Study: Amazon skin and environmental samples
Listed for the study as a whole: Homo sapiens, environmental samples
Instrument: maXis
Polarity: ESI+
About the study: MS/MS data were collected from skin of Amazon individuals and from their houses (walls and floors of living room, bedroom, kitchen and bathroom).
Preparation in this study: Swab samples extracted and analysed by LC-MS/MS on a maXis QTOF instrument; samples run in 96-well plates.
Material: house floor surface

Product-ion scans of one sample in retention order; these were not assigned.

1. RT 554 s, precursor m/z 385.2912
385.2899(1000) 383.4326(71) 383.3163(91) 351.2171(66) 339.2456(73) 338.3480(66) 326.2561(68) 298.1267(68) 265.1249(68) 229.9944(71) 215.0615(64) 126.1018(65) 119.0525(75) 113.1238(72)

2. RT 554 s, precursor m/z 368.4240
368.4260(1000) 366.1980(70) 350.2491(77) 341.3177(82) 335.2188(72) 322.1824(70) 266.9992(65) 262.0457(75) 254.0587(72) 187.1068(71) 181.1184(68) 124.1227(132) 110.0702(83) 85.1023(86)

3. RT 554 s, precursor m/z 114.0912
114.0918(1000) 96.0787(98)

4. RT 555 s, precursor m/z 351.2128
351.2104(1000) 349.1981(238) 337.3403(85) 336.2799(223) 335.2763(162) 333.2087(93) 310.1252(95) 305.1841(95) 207.0927(92) 151.0939(97) 142.1588(121) 133.0847(123) 123.1147(125) 99.1129(93)

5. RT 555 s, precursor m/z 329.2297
329.2283(1000) 296.1919(144) 295.1868(211) 287.0815(162) 265.2542(146) 265.2250(175) 263.8928(165) 218.1012(157) 191.1200(157) 153.0846(141) 147.0042(170) 128.1122(165) 127.1128(149) 101.0641(170)

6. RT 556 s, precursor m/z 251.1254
251.1251(1000) 236.1310(125) 233.1011(113) 215.1400(138) 205.0778(125) 204.0314(191) 192.0860(113) 180.1030(129) 169.1207(100) 168.0469(185) 122.1020(176) 120.0806(132) 87.0396(125) 82.9436(229)

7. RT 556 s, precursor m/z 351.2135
351.2144(1000) 349.2412(71) 349.1950(231) 335.2787(151) 333.2981(104) 333.2059(73) 199.1736(86) 184.0625(68) 183.0283(80) 165.8455(84) 151.0950(86) 128.1077(91) 127.1532(84) 85.0993(79)

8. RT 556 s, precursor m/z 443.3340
443.3337(1000) 441.3641(130) 441.2215(92) 427.3758(135) 425.3356(127) 366.1487(90) 343.3014(89) 328.1403(125) 279.1073(94) 237.1892(89) 195.0649(89) 177.1113(99) 125.1347(99) 121.1067(132)

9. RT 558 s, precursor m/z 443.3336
443.3339(1000) 441.3602(103) 441.3086(271) 315.0176(91) 302.2769(91) 284.9665(99) 273.1344(98) 243.2064(117) 242.0699(112) 211.0971(91) 209.0886(139) 203.1718(101) 193.0100(120) 95.0837(106)

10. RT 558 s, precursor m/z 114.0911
114.0927(1000) 113.1038(184) 113.0750(139)

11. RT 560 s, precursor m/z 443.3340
443.3324(1000) 441.3535(123) 441.2850(120) 441.1810(111) 425.3600(88) 405.4142(90) 321.1695(93) 307.1389(90) 233.0737(88) 211.0943(91) 183.1008(88) 155.1107(118) 143.1085(84) 141.1650(90)

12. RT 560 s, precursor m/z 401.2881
401.2863(724) 399.3081(1000) 397.9395(45) 340.7116(47) 272.1595(46) 234.9989(51) 228.0896(60) 162.0982(55) 158.1186(54) 133.1174(65) 123.0882(46) 110.0597(43)

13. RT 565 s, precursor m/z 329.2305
329.2301(1000) 314.0764(143) 311.1800(107) 295.1930(118) 293.1744(121) 285.1949(125) 285.1513(118) 259.0836(118) 226.1064(123) 211.1695(121) 203.0614(125) 201.0719(136) 185.9988(123) 90.9745(132)

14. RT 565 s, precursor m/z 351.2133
351.2143(1000) 349.1949(333) 335.2810(260) 333.2986(161) 310.3424(88) 283.1239(95) 268.1242(95) 251.1674(97) 231.0447(94) 227.1510(89) 195.1219(100) 147.0765(89) 142.0167(101) 133.0899(95)

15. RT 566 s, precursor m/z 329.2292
329.2284(1000) 327.2372(203) 313.2242(135) 293.1766(117) 284.8155(96) 276.2019(96) 259.1089(119) 220.0697(96) 201.1084(133) 191.0622(112) 164.1192(94) 151.0986(127) 139.9911(96) 118.9591(94)

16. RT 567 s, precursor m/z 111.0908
111.0916(1000) 100.5072(167)

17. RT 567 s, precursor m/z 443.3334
443.3343(1000) 441.3564(107) 441.2602(94) 402.2739(88) 399.2354(72) 329.2466(79) 289.1803(96) 283.2039(94) 270.1004(71) 259.1506(75) 257.1096(72) 185.1131(120) 183.1142(73) 172.1043(88)

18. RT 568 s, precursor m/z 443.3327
443.3309(1000) 441.3887(149) 441.3577(192) 441.3097(165) 327.1613(137) 317.0322(116) 315.2454(139) 257.1032(112) 254.1070(116) 203.1297(288) 190.1125(127) 189.1107(131) 101.0540(137) 87.0452(200)

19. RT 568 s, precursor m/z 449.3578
449.3604(1000) 444.0678(70) 432.2432(76) 429.3960(81) 389.2624(70) 337.2494(101) 323.2285(86) 310.0131(73) 269.2026(74) 255.0544(68) 239.1435(77) 223.0971(74) 136.0742(73) 123.0859(82)

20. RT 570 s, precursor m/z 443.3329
443.3329(1000) 441.2593(55) 441.1800(52) 402.1986(61) 282.1848(55) 268.1537(65) 247.1695(62) 233.1650(71) 185.1193(73) 145.1014(68) 139.1122(84) 137.1292(65) 123.1170(63) 97.0966(62)

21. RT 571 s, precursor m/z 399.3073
399.3084(1000) 397.2856(53) 382.3358(46) 365.1851(43) 330.2399(48) 329.2400(37) 299.1451(71) 277.0753(46) 243.1076(40) 239.1469(41) 205.0923(56) 184.9404(38) 172.1307(45) 161.0976(61)

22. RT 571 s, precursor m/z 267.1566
267.1568(1000) 249.3059(62) 249.1480(151) 238.1056(59) 237.1650(63) 222.1097(61) 211.1321(51) 208.0917(112) 186.1114(453) 184.8890(61) 173.0997(71) 172.0986(192) 101.0592(117) 98.9844(52)

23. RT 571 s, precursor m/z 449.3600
449.3597(1000) 447.2164(115) 433.9194(73) 432.3802(80) 430.3570(88) 407.1659(82) 337.1509(86) 313.0242(93) 305.1358(89) 237.1313(80) 167.1360(73) 163.1429(72) 103.0747(89) 82.9889(89)

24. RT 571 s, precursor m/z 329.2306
329.2296(1000) 327.2524(115) 311.2188(111) 310.2411(163) 296.2966(118) 277.1812(129) 214.0918(115) 208.1357(111) 198.9914(111) 194.1333(131) 173.1233(157) 147.0959(124) 90.9802(122) 81.0677(115)

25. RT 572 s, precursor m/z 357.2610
357.2619(1000) 355.2810(213) 355.2441(49) 351.3217(22) 341.1894(23) 316.2581(26) 310.9665(28) 301.1415(23) 289.7120(24) 221.0701(28) 209.1581(29) 191.0846(23) 165.1680(21) 100.0714(33)

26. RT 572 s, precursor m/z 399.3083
399.3081(1000) 397.2914(43) 396.9810(37) 381.3336(45) 330.2328(33) 299.1605(34) 254.0986(41) 227.1453(33) 219.1068(39) 215.0617(32) 172.1021(43) 167.1254(36) 127.1130(38) 113.0584(36)

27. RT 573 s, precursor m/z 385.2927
385.2915(1000) 383.3304(196) 383.2741(91) 343.0980(60) 323.3149(53) 315.1912(70) 287.9550(71) 229.1873(57) 216.9234(56) 214.1326(53) 175.0592(59) 169.1236(57) 149.0968(73) 125.0926(52)

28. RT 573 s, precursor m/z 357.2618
357.2599(1000) 355.3729(28) 355.3298(27) 355.2819(298) 355.2230(34) 337.3338(27) 325.1946(27) 254.1542(32) 225.1155(26) 221.0151(32) 212.9707(28) 183.0906(26) 165.1145(26) 144.0952(28)

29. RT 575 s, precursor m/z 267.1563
267.1567(1000) 249.1594(31) 228.1381(35) 209.1062(33) 208.1041(39) 187.1151(65) 186.1133(160) 179.1414(31) 172.0961(104) 167.1052(38) 141.0613(43) 102.0600(36) 101.0587(113) 87.0459(40)

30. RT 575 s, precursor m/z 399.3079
399.3080(1000) 397.4683(24) 397.2955(69) 379.3136(31) 367.1427(29) 365.2481(32) 254.1073(30) 246.1518(26) 199.0733(29) 175.1538(27) 172.0994(31) 168.1012(26) 143.0089(37) 107.0873(23)
